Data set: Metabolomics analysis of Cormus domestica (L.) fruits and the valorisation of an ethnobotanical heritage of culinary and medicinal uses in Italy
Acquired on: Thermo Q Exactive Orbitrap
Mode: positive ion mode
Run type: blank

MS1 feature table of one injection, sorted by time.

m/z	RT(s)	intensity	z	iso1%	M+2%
308.8888	791	6.7e5	-	-	-
284.8868	791	6.1e5	-	-	-
254.8557	791	1.0e6	-	-	-
115.9922	791	9.9e5	-	-	-
308.9717	791	7.7e5	-	-	-
72.9369	791	6.5e5	-	-	-
178.9836	791	6.2e5	-	-	-
141.0904	791	5.9e5	-	-	-
276.9457	791	5.8e5	-	-	-
126.9717	791	5.1e5	-	-	-
152.0053	792	2.1e6	-	-	-
120.9944	792	2.1e6	-	-	-
176.0246	792	1.3e6	-	-	-
113.9765	792	1.0e6	-	-	-
87.9602	792	1.0e6	-	-	-
191.9954	792	7.4e5	-	-	-
201.9793	792	5.1e5	-	-	-
241.0677	792	5.1e5	-	-	-
164.9900	792	1.3e6	-	-	-
157.0018	792	4.9e5	-	-	-
143.1063	792	4.9e5	-	-	-
266.9737	792	4.6e5	-	-	-
135.9996	793	5.2e5	-	-	-
172.9723	793	7.6e5	-	-	-
312.8752	793	1.0e6	-	-	-
386.8957	793	9.8e5	-	-	-
182.9949	793	9.5e5	-	-	-
388.8926	793	4.7e5	-	-	-
276.8535	793	4.4e5	-	-	-
149.0184	794	1.0e6	-	-	-
370.9233	794	7.5e5	-	-	-
308.9355	794	5.9e5	-	-	-
151.0113	794	5.0e5	-	-	-
149.9717	794	3.8e5	-	-	-
308.8797	794	1.6e6	-	-	-
310.8765	794	1.4e6	-	-	-
196.9725	794	7.7e5	-	-	-
168.9423	794	7.4e5	-	-	-
362.9292	794	6.9e5	-	-	-
139.9237	794	4.5e5	-	-	-
